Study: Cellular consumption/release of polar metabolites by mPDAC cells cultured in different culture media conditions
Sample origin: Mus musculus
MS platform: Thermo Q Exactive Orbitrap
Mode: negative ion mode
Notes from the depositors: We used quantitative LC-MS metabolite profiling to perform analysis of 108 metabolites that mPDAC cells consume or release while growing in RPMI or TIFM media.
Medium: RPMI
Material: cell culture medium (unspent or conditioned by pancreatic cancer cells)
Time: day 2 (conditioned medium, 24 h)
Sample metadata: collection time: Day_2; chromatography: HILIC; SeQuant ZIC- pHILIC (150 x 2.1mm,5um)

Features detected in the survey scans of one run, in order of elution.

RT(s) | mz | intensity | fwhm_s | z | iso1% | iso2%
643 | 196.040 | 5.6e4 | 13 | - | - | -
643 | 320.997 | 4.7e4 | 8 | - | - | -
643 | 94.973 | 4.3e4 | 13 | - | - | -
643 | 490.203 | 4.0e4 | 8 | - | - | -
643 | 117.058 | 3.7e4 | 13 | - | - | -
643 | 335.035 | 3.2e4 | 8 | - | - | -
643 | 159.575 | 2.6e4 | 13 | - | - | -
643 | 192.015 | 2.2e4 | 13 | - | - | -
643 | 340.995 | 2.1e4 | 13 | - | - | -
643 | 121.047 | 2.0e4 | 10 | - | - | -
643 | 175.062 | 2.0e4 | 33 | - | - | -
644 | 311.011 | 1.7e5 | 18 | 1 | 18 | -
644 | 94.978 | 1.4e5 | 16 | - | - | -
644 | 312.008 | 1.1e5 | 19 | - | - | -
644 | 198.020 | 8.4e4 | 14 | - | - | -
644 | 128.046 | 6.9e4 | 10 | - | - | -
644 | 277.966 | 5.8e4 | 34 | - | - | -
644 | 159.518 | 4.9e4 | 13 | - | - | -
644 | 307.102 | 4.1e4 | 12 | - | - | -
644 | 91.031 | 3.4e4 | 30 | - | - | -
644 | 311.171 | 2.4e4 | 29 | - | - | -
644 | 117.930 | 1.9e4 | 26 | - | - | -
645 | 363.986 | 1.1e5 | 12 | - | - | -
645 | 166.016 | 8.0e4 | 8 | - | - | -
645 | 181.037 | 7.0e4 | 5 | - | - | -
645 | 263.992 | 3.8e4 | 16 | - | - | -
645 | 281.140 | 2.5e4 | 10 | - | - | -
645 | 423.940 | 2.4e4 | 43 | - | - | -
645 | 194.006 | 2.4e4 | 12 | - | - | -
647 | 118.042 | 2.1e5 | 14 | - | - | -
647 | 253.034 | 8.0e4 | 12 | - | - | -
647 | 388.989 | 6.3e4 | 17 | - | - | -
647 | 389.986 | 3.0e4 | 21 | - | - | -
647 | 192.913 | 2.2e4 | 23 | - | - | -
647 | 441.963 | 2.2e4 | 7 | - | - | -
647 | 191.058 | 2.0e4 | 25 | - | - | -
647 | 95.985 | 1.9e4 | 7 | - | - | -
647 | 667.932 | 1.9e4 | 10 | - | - | -
648 | 308.101 | 2.0e5 | 12 | 1 | 15 | -
648 | 183.051 | 1.4e5 | 11 | - | - | -
648 | 285.021 | 5.4e4 | 11 | - | - | -
648 | 274.106 | 3.9e4 | 11 | - | - | -
648 | 242.963 | 3.1e4 | 35 | - | - | -
648 | 171.068 | 2.5e4 | 14 | - | - | -
648 | 143.109 | 2.3e4 | 112 | - | - | -
649 | 175.026 | 1.7e5 | 14 | - | - | -
649 | 94.972 | 8.3e4 | 7 | - | - | -
649 | 94.990 | 4.9e4 | 23 | - | - | -
649 | 73.030 | 2.7e4 | 23 | - | - | -
649 | 303.016 | 2.2e4 | 6 | - | - | -
649 | 325.186 | 2.1e4 | 5 | - | - | -
650 | 94.990 | 6.9e4 | 16 | - | - | -
650 | 181.053 | 5.0e4 | 10 | - | - | -
650 | 465.967 | 3.0e4 | 29 | - | - | -
651 | 325.030 | 1.6e5 | 19 | 1 | 13 | -
651 | 623.138 | 1.1e5 | 14 | - | - | -
651 | 432.991 | 1.0e5 | 12 | - | - | -
651 | 151.044 | 7.7e4 | 11 | - | - | -
651 | 320.014 | 7.1e4 | 18 | - | - | -
651 | 336.901 | 6.0e4 | 24 | - | - | -
651 | 326.014 | 6.0e4 | 10 | - | - | -
651 | 298.916 | 4.6e4 | 23 | - | - | -
651 | 300.979 | 3.7e4 | 18 | - | - | -
651 | 183.062 | 2.5e4 | 12 | - | - | -
651 | 294.906 | 2.0e4 | 11 | - | - | -
653 | 233.926 | 1.2e5 | 18 | 1 | 14 | -
653 | 134.037 | 1.2e5 | 11 | - | - | -
653 | 296.040 | 8.9e4 | 18 | - | - | -
653 | 281.013 | 7.1e4 | 12 | - | - | -
653 | 154.063 | 5.3e4 | 22 | - | - | -
653 | 155.948 | 4.3e4 | 17 | - | - | -
653 | 156.945 | 3.8e4 | 20 | - | - | -
653 | 140.920 | 3.8e4 | 34 | - | - | -
653 | 278.003 | 3.4e4 | 16 | - | - | -
653 | 330.864 | 3.0e4 | 23 | - | - | -
653 | 287.914 | 3.0e4 | 19 | - | - | -
653 | 311.065 | 2.6e4 | 11 | - | - | -
653 | 154.052 | 2.6e4 | 12 | - | - | -
653 | 206.952 | 2.5e4 | 14 | - | - | -
653 | 210.092 | 2.4e4 | 10 | - | - | -
653 | 74.994 | 2.1e4 | 43 | - | - | -
653 | 127.949 | 2.1e4 | 24 | - | - | -
654 | 166.959 | 6.8e4 | 28 | - | - | -
654 | 236.955 | 6.6e4 | 20 | - | - | -
654 | 80.917 | 3.8e4 | 41 | - | - | -
654 | 142.918 | 3.4e4 | 46 | - | - | -
654 | 134.974 | 3.0e4 | 17 | - | - | -
654 | 403.992 | 2.5e4 | 7 | - | - | -
654 | 320.898 | 2.5e4 | 20 | - | - | -
654 | 130.958 | 2.4e4 | 10 | - | - | -
654 | 220.938 | 2.3e4 | 14 | - | - | -
654 | 645.118 | 2.1e4 | 10 | - | - | -
655 | 180.062 | 2.1e5 | 14 | - | - | -
655 | 252.886 | 1.4e5 | 28 | - | - | -
655 | 209.936 | 8.8e4 | 16 | - | - | -
655 | 292.894 | 8.7e4 | 12 | - | - | -
655 | 272.885 | 8.5e4 | 38 | - | - | -
655 | 132.924 | 6.4e4 | 42 | - | - | -
655 | 258.923 | 6.0e4 | 35 | - | - | -
655 | 228.933 | 5.1e4 | 22 | - | - | -
655 | 370.872 | 4.7e4 | 17 | - | - | -
655 | 354.029 | 4.0e4 | 13 | - | - | -
655 | 212.930 | 2.2e4 | 12 | - | - | -
655 | 350.364 | 2.0e4 | 36 | - | - | -
656 | 286.914 | 1.7e5 | 14 | - | - | -
656 | 116.929 | 1.3e5 | 24 | - | - | -
656 | 234.923 | 8.8e4 | 18 | - | - | -
656 | 288.911 | 7.7e4 | 16 | - | - | -
656 | 276.934 | 6.6e4 | 37 | - | - | -
656 | 188.941 | 6.6e4 | 22 | - | - | -
656 | 311.904 | 5.8e4 | 12 | - | - | -
656 | 312.901 | 4.5e4 | 12 | - | - | -
656 | 162.962 | 4.4e4 | 14 | - | - | -
656 | 184.969 | 3.9e4 | 34 | - | - | -
656 | 403.008 | 3.4e4 | 16 | - | - | -
656 | 364.892 | 3.1e4 | 16 | - | - | -
656 | 136.938 | 2.8e4 | 13 | - | - | -
656 | 196.905 | 2.2e4 | 25 | - | - | -
656 | 215.035 | 2.1e4 | 11 | - | - | -
656 | 358.883 | 2.0e4 | 11 | - | - | -
657 | 254.884 | 1.6e5 | 29 | - | - | -
657 | 122.968 | 5.8e4 | 26 | - | - | -
657 | 172.951 | 4.9e4 | 13 | - | - | -
657 | 172.027 | 3.7e4 | 30 | - | - | -
657 | 78.919 | 3.5e4 | 30 | - | - | -
657 | 211.933 | 3.3e4 | 18 | - | - | -
657 | 406.905 | 2.9e4 | 17 | - | - | -
657 | 341.112 | 2.4e4 | 12 | - | - | -
657 | 662.401 | 2.2e4 | 8 | - | - | -
657 | 391.911 | 1.9e4 | 14 | - | - | -
657 | 271.089 | 1.9e4 | 7 | - | - | -
659 | 178.052 | 9.0e4 | 13 | - | - | -
659 | 237.952 | 4.5e4 | 18 | - | - | -
659 | 298.096 | 4.2e4 | 12 | - | - | -
659 | 424.022 | 3.3e4 | 7 | - | - | -
659 | 332.862 | 3.2e4 | 25 | - | - | -
659 | 143.072 | 2.6e4 | 18 | - | - | -
659 | 269.121 | 2.2e4 | 13 | - | - | -
659 | 211.099 | 2.0e4 | 28 | - | - | -
659 | 163.989 | 2.0e4 | 8 | - | - | -
659 | 255.883 | 1.9e4 | 20 | - | - | -
660 | 411.093 | 4.8e4 | 22 | - | - | -
660 | 115.004 | 4.6e4 | 7 | - | - | -
660 | 199.956 | 2.8e4 | 36 | - | - | -
660 | 314.933 | 2.7e4 | 11 | - | - | -
660 | 275.937 | 2.3e4 | 18 | - | - | -
660 | 274.882 | 2.2e4 | 16 | - | - | -
660 | 133.993 | 2.2e4 | 39 | - | - | -
661 | 198.956 | 1.8e5 | 82 | - | - | -
661 | 313.933 | 1.6e5 | 18 | - | - | -
661 | 490.963 | 4.8e4 | 11 | - | - | -
661 | 366.966 | 4.5e4 | 11 | - | - | -
661 | 94.993 | 4.1e4 | 19 | - | - | -
661 | 123.990 | 2.5e4 | 19 | - | - | -
661 | 460.963 | 2.3e4 | 11 | - | - | -
661 | 74.007 | 2.3e4 | 13 | - | - | -
661 | 262.996 | 2.2e4 | 11 | - | - | -
661 | 135.031 | 2.1e4 | 16 | - | - | -
661 | 185.077 | 1.9e4 | 11 | - | - | -
662 | 412.985 | 9.3e4 | 11 | 1 | 24 | -
662 | 151.986 | 8.1e4 | 12 | - | - | -
662 | 263.146 | 4.6e4 | 13 | - | - | -
662 | 342.993 | 3.6e4 | 10 | - | - | -
662 | 188.094 | 3.3e4 | 24 | - | - | -
662 | 544.989 | 3.2e4 | 10 | - | - | -
662 | 253.886 | 2.0e4 | 18 | - | - | -
662 | 315.930 | 1.9e4 | 16 | - | - | -
662 | 139.976 | 1.9e4 | 15 | - | - | -
663 | 261.000 | 2.2e5 | 12 | - | - | -
663 | 120.013 | 2.1e5 | 14 | - | - | -
663 | 160.026 | 9.4e4 | 12 | - | - | -
663 | 300.993 | 8.5e4 | 10 | - | - | -
663 | 501.026 | 7.8e4 | 8 | - | - | -
663 | 286.164 | 7.2e4 | 11 | - | - | -
663 | 479.044 | 5.6e4 | 7 | - | - | -
663 | 523.007 | 3.3e4 | 8 | - | - | -
663 | 150.025 | 3.3e4 | 7 | - | - | -
663 | 335.036 | 2.0e4 | 6 | - | - | -
663 | 269.015 | 2.0e4 | 12 | - | - | -
665 | 249.028 | 4.4e4 | 11 | - | - | -
665 | 239.028 | 4.2e4 | 7 | - | - | -
665 | 420.971 | 2.1e4 | 7 | - | - | -
666 | 396.960 | 1.9e5 | 8 | 1 | 18 | 11
666 | 401.977 | 7.9e4 | 10 | - | - | -
666 | 232.030 | 6.5e4 | 10 | - | - | -
666 | 152.036 | 6.4e4 | 8 | - | - | -
666 | 246.029 | 3.0e4 | 10 | - | - | -
666 | 116.036 | 2.1e4 | 33 | - | - | -
666 | 241.106 | 2.0e4 | 7 | - | - | -
666 | 474.938 | 1.9e4 | 7 | - | - | -
667 | 149.029 | 1.8e5 | 10 | - | - | -
667 | 145.009 | 1.0e5 | 8 | - | - | -
667 | 145.011 | 6.9e4 | 7 | - | - | -
667 | 195.907 | 6.4e4 | 41 | - | - | -
667 | 349.996 | 2.1e4 | 8 | - | - | -
667 | 124.020 | 2.1e4 | 32 | - | - | -
668 | 236.046 | 9.9e4 | 8 | - | - | -
668 | 334.102 | 9.8e4 | 14 | - | - | -
668 | 352.112 | 6.2e4 | 7 | - | - | -
668 | 378.952 | 5.3e4 | 5 | - | - | -
668 | 344.979 | 5.2e4 | 7 | - | - | -
668 | 422.956 | 4.0e4 | 5 | - | - | -
668 | 307.119 | 3.9e4 | 12 | - | - | -
668 | 358.978 | 3.7e4 | 6 | - | - | -
668 | 175.986 | 3.6e4 | 18 | - | - | -
668 | 209.069 | 2.9e4 | 11 | - | - | -
668 | 88.989 | 2.2e4 | 10 | - | - | -
669 | 270.937 | 1.9e5 | 5 | - | - | -
669 | 242.993 | 1.8e5 | 6 | - | - | -
669 | 408.882 | 1.6e5 | 5 | - | - | -
669 | 248.010 | 1.1e5 | 6 | - | - | -
669 | 234.022 | 5.7e4 | 5 | - | - | -
669 | 158.945 | 4.7e4 | 6 | - | - | -
669 | 137.942 | 4.2e4 | 8 | - | - | -
669 | 176.945 | 3.6e4 | 11 | - | - | -
669 | 176.953 | 2.7e4 | 16 | - | - | -
669 | 325.187 | 2.2e4 | 22 | - | - | -
671 | 350.904 | 2.1e5 | 5 | - | - | -
671 | 236.904 | 1.5e5 | 5 | - | - | -
671 | 412.860 | 1.0e5 | 5 | - | - | -
671 | 255.915 | 9.5e4 | 5 | - | - | -
671 | 430.871 | 5.8e4 | 4 | - | - | -
671 | 274.874 | 5.3e4 | 5 | - | - | -
671 | 434.974 | 4.6e4 | 6 | - | - | -
671 | 336.889 | 4.5e4 | 7 | - | - | -
671 | 472.827 | 3.4e4 | 5 | - | - | -
671 | 137.025 | 2.8e4 | 18 | - | - | -
672 | 474.816 | 8.8e4 | 5 | - | - | -
672 | 434.868 | 5.1e4 | 5 | - | - | -
672 | 454.842 | 4.9e4 | 6 | - | - | -
672 | 492.827 | 4.1e4 | 5 | - | - | -
672 | 432.079 | 3.8e4 | 6 | - | - | -
672 | 279.024 | 2.7e4 | 11 | - | - | -
672 | 194.998 | 2.3e4 | 9 | - | - | -
672 | 336.879 | 2.2e4 | 27 | - | - | -
673 | 572.794 | 4.4e4 | 6 | - | - | -
673 | 450.090 | 4.1e4 | 29 | - | - | -
673 | 152.928 | 1.9e4 | 23 | - | - | -
674 | 194.957 | 7.4e4 | 11 | - | - | -
674 | 136.951 | 2.7e4 | 15 | - | - | -
674 | 514.827 | 2.5e4 | 5 | - | - | -
674 | 199.949 | 1.9e4 | 21 | - | - | -
675 | 98.975 | 1.7e5 | 15 | - | - | -
675 | 608.841 | 1.3e5 | 15 | - | - | -
675 | 136.963 | 8.1e4 | 23 | - | - | -
675 | 828.743 | 3.4e4 | 12 | - | - | -
675 | 556.834 | 2.6e4 | 15 | - | - | -
675 | 149.996 | 2.5e4 | 6 | - | - | -
675 | 401.073 | 2.0e4 | 13 | - | - | -
675 | 180.902 | 1.9e4 | 13 | - | - | -
677 | 118.952 | 1.7e5 | 24 | - | - | -
677 | 586.859 | 1.3e5 | 10 | - | - | -
677 | 103.004 | 1.2e5 | 15 | - | - | -
677 | 77.015 | 7.3e4 | 5 | - | - | -
677 | 158.927 | 4.8e4 | 12 | - | - | -
677 | 496.866 | 4.3e4 | 7 | - | - | -
677 | 178.942 | 4.2e4 | 13 | - | - | -
677 | 718.792 | 3.0e4 | 13 | - | - | -
677 | 902.775 | 2.6e4 | 7 | - | - | -
677 | 123.989 | 2.3e4 | 13 | - | - | -
677 | 116.073 | 2.3e4 | 39 | - | - | -
677 | 779.754 | 2.2e4 | 11 | - | - | -
677 | 139.981 | 1.9e4 | 12 | - | - | -
678 | 414.849 | 1.7e5 | 18 | 1 | 6 | -
678 | 140.978 | 9.7e4 | 11 | - | - | -
678 | 200.945 | 7.5e4 | 23 | - | - | -
678 | 197.897 | 5.9e4 | 12 | - | - | -
678 | 132.947 | 5.1e4 | 18 | - | - | -
678 | 392.908 | 4.6e4 | 13 | - | - | -
678 | 106.015 | 3.6e4 | 11 | - | - | -
678 | 178.886 | 2.8e4 | 12 | - | - | -
678 | 398.889 | 2.5e4 | 9 | - | - | -
678 | 73.233 | 2.2e4 | 11 | - | - | -
678 | 652.761 | 2.2e4 | 15 | - | - | -
678 | 463.836 | 2.2e4 | 7 | - | - | -
678 | 464.132 | 2.2e4 | 10 | - | - | -
678 | 904.740 | 2.0e4 | 6 | - | - | -
678 | 767.782 | 1.9e4 | 9 | - | - | -
678 | 136.042 | 1.9e4 | 15 | - | - | -
679 | 510.863 | 2.0e5 | 17 | - | - | -
679 | 96.973 | 2.0e5 | 12 | 1 | 13 | -
679 | 96.968 | 1.8e5 | 13 | - | - | -
679 | 216.930 | 1.6e5 | 36 | - | - | -
679 | 96.966 | 9.1e4 | 10 | - | - | -
679 | 180.953 | 8.9e4 | 18 | - | - | -
679 | 706.821 | 7.9e4 | 12 | - | - | -
679 | 804.798 | 4.3e4 | 11 | - | - | -
679 | 684.838 | 4.0e4 | 9 | - | - | -
679 | 96.957 | 3.6e4 | 10 | - | - | -
679 | 326.063 | 3.6e4 | 17 | - | - | -
679 | 96.985 | 3.5e4 | 10 | - | - | -
679 | 294.874 | 3.2e4 | 10 | - | - | -
679 | 194.902 | 2.8e4 | 15 | - | - | -
679 | 806.761 | 2.3e4 | 10 | - | - | -
679 | 335.037 | 2.2e4 | 6 | - | - | -
680 | 201.977 | 7.9e4 | 21 | - | - | -
680 | 730.766 | 5.1e4 | 15 | - | - | -
680 | 96.963 | 4.3e4 | 16 | - | - | -
680 | 728.802 | 4.3e4 | 17 | - | - | -
680 | 458.856 | 4.0e4 | 19 | - | - | -
680 | 212.891 | 2.8e4 | 21 | - | - | -
680 | 96.959 | 2.7e4 | 18 | - | - | -
680 | 159.570 | 2.1e4 | 31 | - | - | -
680 | 768.763 | 2.0e4 | 9 | - | - | -
680 | 271.377 | 2.0e4 | 7 | - | - | -
682 | 96.974 | 1.7e5 | 16 | - | - | -
682 | 96.980 | 7.9e4 | 12 | - | - | -
683 | 534.808 | 5.4e4 | 21 | - | - | -
683 | 168.992 | 4.7e4 | 12 | - | - | -
683 | 278.923 | 4.2e4 | 50 | - | - | -
683 | 198.919 | 3.0e4 | 23 | - | - | -
683 | 266.970 | 2.9e4 | 12 | - | - | -
683 | 662.393 | 2.6e4 | 23 | - | - | -
683 | 865.164 | 2.5e4 | 17 | - | - | -
683 | 126.021 | 2.1e4 | 16 | - | - | -
684 | 630.824 | 5.4e4 | 21 | - | - | -
684 | 234.003 | 3.0e4 | 15 | - | - | -
685 | 332.984 | 1.1e5 | 10 | - | - | -
685 | 632.787 | 8.6e4 | 18 | - | - | -
685 | 328.971 | 3.1e4 | 9 | - | - | -
685 | 335.882 | 2.8e4 | 26 | - | - | -
685 | 182.022 | 2.3e4 | 23 | - | - | -
685 | 283.051 | 2.2e4 | 5 | - | - | -
685 | 107.935 | 2.1e4 | 51 | - | - | -
686 | 230.993 | 2.0e5 | 11 | - | - | -
686 | 356.930 | 7.1e4 | 10 | - | - | -
686 | 258.952 | 2.8e4 | 12 | - | - | -
688 | 314.908 | 1.9e5 | 27 | - | - | -
688 | 312.984 | 1.6e5 | 11 | - | - | -
688 | 74.024 | 7.2e4 | 8 | - | - | -
688 | 159.512 | 4.5e4 | 32 | - | - | -
688 | 166.995 | 3.2e4 | 27 | - | - | -
688 | 163.026 | 2.7e4 | 68 | - | - | -
688 | 182.998 | 2.7e4 | 13 | - | - | -
688 | 638.054 | 2.6e4 | 11 | - | - | -
688 | 523.379 | 2.6e4 | 38 | - | - | -
688 | 553.785 | 2.4e4 | 7 | - | - | -
688 | 118.015 | 2.3e4 | 12 | - | - | -
688 | 574.801 | 2.3e4 | 17 | - | - | -
689 | 137.034 | 2.0e5 | 13 | - | - | -
689 | 137.035 | 1.8e5 | 7 | - | - | -
689 | 276.963 | 1.3e5 | 12 | - | - | -
689 | 137.036 | 6.5e4 | 12 | - | - | -
689 | 133.021 | 5.2e4 | 10 | - | - | -
689 | 434.868 | 4.8e4 | 19 | - | - | -
689 | 638.041 | 3.4e4 | 10 | - | - | -
689 | 133.020 | 3.4e4 | 10 | - | - | -
689 | 308.971 | 3.3e4 | 13 | - | - | -
689 | 75.000 | 2.6e4 | 12 | - | - | -
689 | 292.202 | 2.1e4 | 48 | - | - | -
690 | 255.915 | 9.2e4 | 19 | - | - | -
690 | 336.890 | 7.3e4 | 19 | - | - | -
690 | 532.845 | 6.6e4 | 17 | - | - | -
690 | 138.033 | 6.1e4 | 12 | - | - | -
690 | 137.038 | 5.1e4 | 9 | - | - | -
690 | 272.949 | 3.7e4 | 7 | - | - | -
690 | 423.981 | 3.2e4 | 5 | - | - | -
690 | 394.036 | 3.1e4 | 10 | - | - | -
690 | 280.912 | 3.0e4 | 13 | - | - | -
690 | 353.893 | 2.6e4 | 15 | - | - | -
690 | 169.987 | 2.5e4 | 12 | - | - | -
690 | 469.208 | 2.5e4 | 12 | - | - | -
690 | 237.010 | 2.4e4 | 10 | - | - | -
690 | 554.828 | 2.2e4 | 8 | - | - | -
691 | 236.904 | 1.6e5 | 18 | - | - | -
691 | 412.860 | 8.7e4 | 15 | - | - | -
691 | 316.957 | 4.7e4 | 7 | - | - | -
691 | 137.015 | 4.0e4 | 15 | - | - | -
691 | 398.948 | 3.9e4 | 11 | - | - | -
691 | 71.014 | 3.5e4 | 19 | - | - | -
691 | 388.973 | 3.4e4 | 25 | - | - | -
691 | 456.849 | 2.8e4 | 10 | - | - | -
691 | 356.864 | 2.6e4 | 27 | - | - | -
691 | 390.962 | 2.2e4 | 10 | - | - | -
691 | 374.875 | 2.1e4 | 11 | - | - | -
691 | 144.031 | 2.1e4 | 13 | - | - | -
691 | 137.987 | 2.0e4 | 11 | - | - | -
691 | 423.933 | 2.0e4 | 41 | - | - | -
691 | 753.674 | 2.0e4 | 22 | - | - | -
693 | 394.849 | 2.0e5 | 17 | 1 | 14 | 6
693 | 320.970 | 1.5e5 | 12 | - | - | -
693 | 325.080 | 4.7e4 | 10 | - | - | -
693 | 319.974 | 4.3e4 | 10 | - | - | -
693 | 310.995 | 3.9e4 | 23 | - | - | -
693 | 472.827 | 3.7e4 | 12 | - | - | -
693 | 299.017 | 3.1e4 | 12 | - | - | -
693 | 454.817 | 2.9e4 | 15 | - | - | -
693 | 351.903 | 2.6e4 | 14 | - | - | -
693 | 354.941 | 1.9e4 | 8 | - | - | -
694 | 296.059 | 7.3e4 | 12 | - | - | -
694 | 256.912 | 6.9e4 | 19 | - | - | -
694 | 428.881 | 5.2e4 | 11 | - | - | -
694 | 316.879 | 4.7e4 | 13 | - | - | -
694 | 470.838 | 4.6e4 | 13 | - | - | -
694 | 430.871 | 4.5e4 | 13 | - | - | -
694 | 317.985 | 4.0e4 | 23 | - | - | -
694 | 285.021 | 3.5e4 | 11 | - | - | -
694 | 156.937 | 3.3e4 | 22 | - | - | -
694 | 335.005 | 2.5e4 | 10 | - | - | -
694 | 208.206 | 2.0e4 | 16 | - | - | -
